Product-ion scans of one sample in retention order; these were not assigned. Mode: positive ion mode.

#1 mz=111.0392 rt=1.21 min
{"peak_mz": [86.9999, 88.0209, 91.0530, 91.0948, 97.0284], "h": [60, 100, 51, 10, 52]}

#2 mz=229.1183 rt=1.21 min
{"peak_mz": [95.0840, 113.9639, 117.0748, 118.0844, 119.0881, 147.0778, 149.0638, 149.1002, 169.1024, 181.9501, 183.1121, 193.1241, 211.1024, 229.1152], "h": [22, 23, 24, 29, 22, 27, 23, 20, 22, 18, 46, 30, 17, 100]}

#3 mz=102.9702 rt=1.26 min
{"peak_mz": [84.9576, 88.0219, 89.0215, 97.0297], "h": [53, 40, 62, 100]}

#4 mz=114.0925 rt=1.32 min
{"peak_mz": [86.8831, 114.0912], "h": [22, 100]}

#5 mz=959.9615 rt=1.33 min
{"peak_mz": [355.9068, 531.8496, 646.0461, 654.7101, 657.6024, 701.8946, 716.7292, 748.7938, 761.8786, 844.0090, 868.9314, 924.6516, 957.9841, 959.9557], "h": [19, 18, 14, 20, 26, 31, 20, 27, 28, 14, 24, 19, 55, 100]}

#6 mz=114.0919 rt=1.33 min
{"peak_mz": [113.9555, 114.0936], "h": [19, 100]}

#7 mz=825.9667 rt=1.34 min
{"peak_mz": [188.0744, 245.8925, 249.0573, 249.1044, 261.9123, 325.9048, 410.9877, 465.9658, 631.6261, 672.8247, 693.9383, 711.9581, 821.9948, 825.9597], "h": [41, 39, 35, 35, 41, 32, 34, 49, 34, 37, 34, 43, 37, 100]}

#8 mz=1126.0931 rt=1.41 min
{"peak_mz": [118.0966, 188.0728, 205.0975, 206.1025, 207.0611, 248.0420, 677.9810, 698.4548, 714.9372, 771.8650, 783.0783, 895.7751, 922.0058, 944.0081], "h": [22, 71, 100, 38, 20, 16, 18, 21, 15, 17, 15, 19, 27, 17]}

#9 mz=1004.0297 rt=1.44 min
{"peak_mz": [250.0688, 387.7934, 475.0169, 557.7157, 576.8338, 614.9860, 741.7179, 754.9759, 791.0090, 843.0571, 892.8922, 901.8187, 943.9984, 945.9916], "h": [39, 35, 31, 30, 32, 27, 30, 27, 45, 39, 35, 57, 100, 42]}

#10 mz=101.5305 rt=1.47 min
{"peak_mz": [79.0175, 88.0216, 90.5284, 91.1157, 98.6211, 99.5299, 99.5968], "h": [37, 100, 31, 30, 7, 41, 12]}

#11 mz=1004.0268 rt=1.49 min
{"peak_mz": [158.9679, 418.2741, 418.7539, 419.0754, 469.8103, 567.7269, 673.5112, 676.7601, 734.1360, 884.1340, 943.7916, 943.9937, 944.1397, 967.5122], "h": [24, 42, 23, 27, 25, 21, 31, 29, 21, 30, 34, 100, 23, 25]}

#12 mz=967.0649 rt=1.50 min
{"peak_mz": [173.0782, 227.0744, 452.7755, 453.9618, 507.1580, 565.9946, 578.2526, 586.9661, 659.9959, 790.0140, 823.1470, 881.8303, 893.9496, 922.0049], "h": [26, 20, 27, 23, 24, 18, 21, 21, 21, 18, 20, 23, 23, 100]}

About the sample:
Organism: Homo sapiens
Instrument: maXis
Method: C18 positive ESI, maXis Q-TOF
Treatment: personal products resumed
Clinical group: healthy
Material: skin swab, Arm
Time: week 9
Study: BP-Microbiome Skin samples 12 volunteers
